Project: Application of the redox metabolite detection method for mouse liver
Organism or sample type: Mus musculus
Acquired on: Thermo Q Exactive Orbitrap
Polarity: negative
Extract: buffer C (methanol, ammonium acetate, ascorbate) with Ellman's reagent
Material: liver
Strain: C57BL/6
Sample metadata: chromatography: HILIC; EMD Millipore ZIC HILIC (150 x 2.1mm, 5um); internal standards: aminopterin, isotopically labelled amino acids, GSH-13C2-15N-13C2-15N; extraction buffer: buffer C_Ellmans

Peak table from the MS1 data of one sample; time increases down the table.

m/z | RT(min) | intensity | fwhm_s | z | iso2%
250.948 | 17.82 | 1.9e5 | 196 | - | -
156.908 | 17.82 | 7.3e4 | 38 | - | -
162.960 | 17.87 | 1.1e5 | 6 | - | -
90.971 | 17.89 | 2.4e5 | 142 | - | -
121.030 | 17.97 | 2.7e5 | 63 | - | -
162.960 | 17.97 | 1.1e5 | 5 | - | -
94.993 | 17.99 | 3.0e5 | 60 | - | -
154.960 | 18.04 | 1.0e5 | 142 | - | -
314.886 | 18.07 | 8.3e4 | 174 | - | -
232.925 | 18.07 | 7.3e4 | 24 | - | -
364.991 | 18.09 | 7.4e4 | 6 | - | -
396.971 | 18.12 | 6.0e4 | 8 | - | -
397.964 | 18.12 | 5.3e4 | 5 | - | -
259.985 | 18.17 | 4.4e4 | 3 | - | -
116.929 | 18.19 | 1.6e5 | 18 | - | -
162.960 | 18.22 | 1.4e5 | 11 | - | -
135.971 | 18.24 | 3.9e5 | 20 | - | -
124.007 | 18.24 | 1.1e5 | 6 | - | -
195.051 | 18.24 | 8.7e4 | 6 | - | -
286.061 | 18.24 | 8.5e4 | 4 | - | -
237.125 | 18.24 | 8.4e4 | 149 | - | -
503.055 | 18.24 | 4.2e4 | 5 | - | -
295.885 | 18.24 | 4.0e4 | 4 | - | -
297.883 | 18.24 | 3.9e4 | 5 | - | -
89.024 | 18.27 | 4.7e5 | 9 | - | -
354.879 | 18.27 | 5.2e4 | 135 | - | -
94.993 | 18.34 | 3.3e5 | 36 | - | -
172.970 | 18.34 | 1.4e5 | 208 | - | -
154.960 | 18.34 | 9.2e4 | 56 | - | -
146.966 | 18.42 | 9.9e4 | 21 | - | -
96.978 | 18.42 | 6.0e4 | 21 | - | -
195.906 | 18.44 | 4.8e4 | 14 | - | -
257.982 | 18.49 | 4.7e5 | 3 | 1 | 8
364.991 | 18.49 | 4.4e5 | 3 | 1 | -
503.055 | 18.49 | 2.8e5 | 3 | 1 | -
169.992 | 18.49 | 2.7e5 | 6 | - | -
115.004 | 18.49 | 1.7e5 | 6 | - | -
362.994 | 18.49 | 1.5e5 | 3 | - | -
259.985 | 18.49 | 1.5e5 | 3 | - | -
332.063 | 18.49 | 1.4e5 | 3 | - | -
